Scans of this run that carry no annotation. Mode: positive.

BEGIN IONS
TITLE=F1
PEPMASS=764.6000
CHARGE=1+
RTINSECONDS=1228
184.0616 100
185.0397 46
186.0543 46
187.0298 9
END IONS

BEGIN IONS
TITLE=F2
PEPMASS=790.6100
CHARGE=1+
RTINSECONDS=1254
184.0735 100
185.0770 39
186.0777 41
187.0813 8
END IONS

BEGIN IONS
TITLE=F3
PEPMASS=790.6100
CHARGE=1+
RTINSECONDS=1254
184.0781 100
185.0568 40
186.0659 31
187.0540 5
END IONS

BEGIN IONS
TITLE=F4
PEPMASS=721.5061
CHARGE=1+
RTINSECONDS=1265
184.0249 100
185.1615 14
530.4586 5
575.8370 4
596.6620 4
597.6776 22
656.8520 5
661.4388 8
703.7011 6
END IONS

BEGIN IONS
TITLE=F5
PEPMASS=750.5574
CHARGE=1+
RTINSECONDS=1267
146.9819 10
184.0735 100
185.0771 23
186.0777 8
387.2894 5
626.5210 4
END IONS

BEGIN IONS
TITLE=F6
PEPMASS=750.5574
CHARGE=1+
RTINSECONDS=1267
184.0863 100
185.0745 20
364.3063 17
387.3591 5
390.4066 8
392.3428 11
625.6144 77
626.6143 54
651.6865 5
663.6622 11
706.5145 6
707.7192 5
732.7366 6
END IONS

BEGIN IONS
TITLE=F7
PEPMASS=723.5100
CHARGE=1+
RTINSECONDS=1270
184.2038 10
185.1182 9
186.1222 5
575.7428 4
593.3867 6
598.7403 23
599.6126 37
607.4390 5
608.5634 6
625.6190 26
663.4375 50
664.5843 100
704.5293 5
705.6599 16
706.6276 11
END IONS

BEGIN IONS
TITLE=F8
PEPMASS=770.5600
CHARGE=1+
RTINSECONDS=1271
146.9818 26
184.0735 100
565.5192 13
587.5001 12
629.5430 6
711.4922 5
END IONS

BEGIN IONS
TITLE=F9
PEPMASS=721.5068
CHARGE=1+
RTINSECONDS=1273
184.0734 100
185.0769 32
186.0778 16
END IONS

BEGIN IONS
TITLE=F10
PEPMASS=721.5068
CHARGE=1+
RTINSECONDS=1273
184.0149 100
185.0477 23
186.1430 10
479.4254 4
721.5143 22
END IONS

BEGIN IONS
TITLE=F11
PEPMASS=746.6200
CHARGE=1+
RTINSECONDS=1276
184.0302 100
185.0452 13
603.5654 7
604.6141 13
605.5827 68
728.6969 9
END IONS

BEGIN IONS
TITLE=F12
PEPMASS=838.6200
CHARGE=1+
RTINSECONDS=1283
184.0233 100
185.0719 14
777.5912 7
778.6001 29
779.5369 13
END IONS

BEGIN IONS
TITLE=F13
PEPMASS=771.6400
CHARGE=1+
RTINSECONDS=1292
184.0594 100
711.6385 25
712.6440 6
753.7515 13
END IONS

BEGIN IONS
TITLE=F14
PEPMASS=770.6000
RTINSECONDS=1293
184.0659 30
629.5774 6
709.8135 13
710.5887 100
711.5127 36
END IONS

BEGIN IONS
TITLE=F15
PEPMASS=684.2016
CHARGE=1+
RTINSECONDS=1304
147.0658 7
149.0451 29
167.0556 5
207.0326 8
221.0847 46
223.0637 8
225.0433 30
239.0952 16
266.2847 14
266.9993 8
281.0514 18
285.0099 21
299.0622 14
341.0182 100
355.0706 70
359.0289 89
400.9853 17
418.9960 5
429.0890 43
475.0034 7
END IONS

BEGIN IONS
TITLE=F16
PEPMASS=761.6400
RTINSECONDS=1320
184.0850 100
185.0912 26
186.1227 10
742.8590 4
743.7595 17
END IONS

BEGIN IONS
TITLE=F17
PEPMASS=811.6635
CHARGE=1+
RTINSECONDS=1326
184.1108 100
627.6593 4
628.6453 8
751.6923 25
752.6423 40
753.6280 9
793.7955 18
794.7878 7
END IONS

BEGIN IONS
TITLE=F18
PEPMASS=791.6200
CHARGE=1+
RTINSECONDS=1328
184.0735 100
185.0771 28
186.0778 15
END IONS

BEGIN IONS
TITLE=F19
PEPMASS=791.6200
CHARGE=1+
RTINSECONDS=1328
184.0824 100
185.0645 28
186.0719 11
END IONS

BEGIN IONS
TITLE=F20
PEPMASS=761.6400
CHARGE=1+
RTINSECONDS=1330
184.0616 100
185.0559 29
186.0499 8
742.6722 5
743.7273 15
761.6443 23
END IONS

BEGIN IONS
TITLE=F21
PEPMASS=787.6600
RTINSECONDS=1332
184.0611 100
185.0849 19
186.0429 7
768.7781 9
769.7560 17
END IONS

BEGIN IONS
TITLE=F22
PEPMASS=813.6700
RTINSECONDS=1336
184.0586 100
185.0547 21
186.0580 5
794.6596 16
795.7833 14
END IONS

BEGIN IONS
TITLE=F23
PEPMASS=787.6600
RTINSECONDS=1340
184.0825 100
185.0713 22
186.1069 5
768.7697 7
769.7644 14
END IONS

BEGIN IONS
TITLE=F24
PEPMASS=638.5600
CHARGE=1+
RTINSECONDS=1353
282.2781 5
283.2638 100
297.2816 6
311.2949 91
338.2793 7
339.2850 6
340.2923 6
341.2957 6
582.2461 7
603.5284 5
620.5961 7
END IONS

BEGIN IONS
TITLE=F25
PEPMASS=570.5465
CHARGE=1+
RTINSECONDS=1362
121.1638 4
123.0929 5
135.0595 10
137.0915 6
149.1146 8
151.1608 5
207.2522 4
225.1810 49
254.2621 25
271.3362 10
272.2873 100
299.2556 43
328.3302 15
496.5175 6
553.4114 8
END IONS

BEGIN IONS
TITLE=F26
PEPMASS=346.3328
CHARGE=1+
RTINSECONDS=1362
81.0146 11
95.1254 9
97.1231 12
98.1300 5
99.1333 6
111.1371 7
121.0881 19
135.1341 25
136.1671 6
139.0919 4
150.1826 5
158.1389 6
253.2759 8
272.3223 100
328.3620 5
329.2287 4
END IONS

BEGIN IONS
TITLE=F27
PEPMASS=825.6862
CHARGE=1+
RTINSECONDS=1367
184.0537 100
765.6738 16
766.6318 29
807.7109 23
END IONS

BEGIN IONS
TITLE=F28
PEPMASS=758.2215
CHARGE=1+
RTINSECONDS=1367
147.0659 8
149.0452 39
167.0557 6
184.0737 100
207.0329 5
221.0848 28
225.0435 18
239.0954 10
281.0515 56
285.0103 8
299.0623 47
326.9663 7
341.0184 41
344.9771 10
355.0707 29
359.0290 34
415.0374 35
429.0896 11
475.0036 4
END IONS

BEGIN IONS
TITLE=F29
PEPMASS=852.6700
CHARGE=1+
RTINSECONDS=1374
124.9999 4
184.0735 100
185.0771 20
186.0777 7
END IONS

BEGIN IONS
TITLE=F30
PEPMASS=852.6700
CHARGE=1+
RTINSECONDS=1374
184.0624 100
185.0415 17
186.1096 5
792.6137 20
793.6950 18
END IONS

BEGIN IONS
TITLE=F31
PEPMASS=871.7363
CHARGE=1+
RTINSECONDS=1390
633.6191 6
687.7997 7
688.6952 100
689.8235 4
812.0664 13
812.7027 42
813.7014 32
838.4636 8
853.7758 11
854.5691 4
END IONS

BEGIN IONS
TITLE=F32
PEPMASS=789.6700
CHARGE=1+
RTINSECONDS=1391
184.1266 100
185.0227 17
770.7354 16
771.7443 7
END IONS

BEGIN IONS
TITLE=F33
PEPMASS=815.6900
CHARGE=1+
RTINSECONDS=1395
184.0483 100
185.0834 27
186.0827 11
797.8099 27
END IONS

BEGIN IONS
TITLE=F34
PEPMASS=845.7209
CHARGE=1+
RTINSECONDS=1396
184.1307 38
460.4800 7
461.4852 10
521.1105 16
521.9847 7
530.2756 31
531.0930 9
607.4480 30
612.6871 7
630.7683 33
631.8422 31
661.6854 6
662.5684 20
683.3577 6
685.6396 6
753.9648 7
786.0095 7
786.7297 28
787.7903 6
809.8318 9
810.7078 12
816.0131 44
816.7311 32
827.0269 17
827.7054 88
828.5137 7
836.3233 100
837.2715 46
END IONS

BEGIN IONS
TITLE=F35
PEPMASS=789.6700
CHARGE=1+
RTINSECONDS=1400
184.0544 100
185.0719 19
770.7641 16
771.7745 9
END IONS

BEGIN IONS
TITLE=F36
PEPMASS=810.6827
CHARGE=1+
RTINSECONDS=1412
146.9820 19
184.0735 100
185.0766 4
264.2684 7
283.2634 5
626.5840 69
627.5887 71
750.5767 22
751.5823 24
END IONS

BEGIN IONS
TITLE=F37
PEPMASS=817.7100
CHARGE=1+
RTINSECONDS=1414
184.0511 100
185.0426 27
186.0937 10
774.6295 5
799.7890 13
END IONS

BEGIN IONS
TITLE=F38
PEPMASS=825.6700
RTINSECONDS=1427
146.9820 8
640.6013 9
641.6050 36
642.6079 76
765.5977 33
766.5995 100
825.6757 25
END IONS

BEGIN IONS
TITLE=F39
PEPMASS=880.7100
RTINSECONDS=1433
184.0681 100
185.0555 18
820.7092 4
END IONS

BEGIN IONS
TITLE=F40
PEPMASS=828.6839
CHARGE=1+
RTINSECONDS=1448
184.0602 100
768.7300 21
769.6976 9
799.4024 9
810.8711 5
END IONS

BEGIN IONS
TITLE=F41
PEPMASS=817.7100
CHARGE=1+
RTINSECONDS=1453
184.0684 100
185.0768 29
186.0705 9
799.8105 30
END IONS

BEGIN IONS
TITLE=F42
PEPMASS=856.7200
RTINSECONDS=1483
184.0682 100
796.7489 11
797.7355 5
837.9689 4
838.8871 5
END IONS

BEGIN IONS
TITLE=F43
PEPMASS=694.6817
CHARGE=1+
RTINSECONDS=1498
309.3107 35
311.2759 48
339.4043 10
385.4209 4
438.3412 5
506.3663 4
618.7217 14
634.5179 6
636.6491 17
658.6202 10
659.5702 4
676.6435 100
677.5605 19
END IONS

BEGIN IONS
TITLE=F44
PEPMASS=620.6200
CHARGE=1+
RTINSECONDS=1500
250.2538 25
251.2571 23
252.2705 12
253.2728 12
264.2692 100
265.2724 99
266.2748 12
268.2642 5
269.2672 4
282.2799 22
283.2833 22
354.3741 5
601.6123 6
602.6237 6
END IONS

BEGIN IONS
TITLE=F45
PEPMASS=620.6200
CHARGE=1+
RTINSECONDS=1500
250.3147 10
251.2858 8
264.3131 42
265.2769 39
266.2692 7
282.2860 5
283.3233 4
589.6237 15
590.6543 6
601.6635 100
602.6086 46
END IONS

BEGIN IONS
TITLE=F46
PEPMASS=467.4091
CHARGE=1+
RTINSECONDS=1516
109.0811 52
111.1090 12
123.1063 33
137.0765 18
151.1606 6
155.1578 21
183.1584 88
193.2357 9
209.1872 4
211.1715 100
221.2393 5
267.1821 7
294.9547 5
337.2289 4
379.2383 5
405.2494 5
407.1972 18
409.2729 7
431.3578 6
448.3701 8
449.3341 39
450.3367 19
458.9185 13
END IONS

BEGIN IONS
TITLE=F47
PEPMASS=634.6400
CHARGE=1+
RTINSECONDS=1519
252.2693 12
253.2727 13
264.2691 84
265.2722 100
266.2760 24
282.2797 21
283.2831 25
284.2852 6
368.3896 8
615.6281 4
616.6382 14
634.6467 5
END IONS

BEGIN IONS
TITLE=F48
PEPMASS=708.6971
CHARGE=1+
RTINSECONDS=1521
311.3854 12
411.3977 9
426.4503 4
435.4714 5
452.3671 6
480.3940 4
519.4620 4
521.4379 7
579.2469 4
589.4672 4
632.6895 70
648.5334 15
650.6329 97
651.3138 14
652.4232 4
654.7645 4
655.6105 4
663.4095 36
671.3765 6
672.7906 12
673.5799 6
681.6439 5
689.8631 9
690.6820 100
691.4732 31
696.9835 6
700.5065 4
END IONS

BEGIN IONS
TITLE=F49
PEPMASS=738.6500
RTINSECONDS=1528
437.4112 4
438.4406 11
439.4532 51
440.4249 100
441.3928 68
463.4299 8
464.4067 21
465.4131 19
492.4539 11
493.4415 11
519.5092 18
520.5206 59
521.4758 74
548.5469 6
549.5170 11
576.5604 12
577.5308 19
703.6813 6
720.7694 13
721.6895 17
END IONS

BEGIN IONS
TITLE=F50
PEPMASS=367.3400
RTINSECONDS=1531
131.0465 21
133.0737 62
145.1100 81
147.1188 72
159.0863 79
161.1099 30
173.1082 36
175.1523 19
187.1203 34
193.1775 21
199.1085 31
201.1577 43
213.1368 31
219.2546 60
227.1689 30
233.1967 29
241.1724 85
255.2245 73
259.3216 21
273.2407 23
285.2142 22
297.3326 19
301.3395 21
307.1754 28
311.3837 27
325.3138 22
349.1976 100
350.2821 21
END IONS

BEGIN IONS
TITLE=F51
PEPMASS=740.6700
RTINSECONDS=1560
439.4172 13
440.3954 28
441.4000 23
467.4233 5
494.4747 5
495.4307 6
521.4924 7
522.4996 29
523.4603 32
551.4960 6
704.7133 11
722.7393 100
723.6494 9
END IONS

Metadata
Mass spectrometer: LTQ Velos ETD
Study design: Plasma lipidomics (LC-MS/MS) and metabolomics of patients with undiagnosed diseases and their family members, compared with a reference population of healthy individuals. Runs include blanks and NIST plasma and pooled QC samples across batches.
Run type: pooled QC
Method: LC-MS/MS lipidomics, positive mode
Title: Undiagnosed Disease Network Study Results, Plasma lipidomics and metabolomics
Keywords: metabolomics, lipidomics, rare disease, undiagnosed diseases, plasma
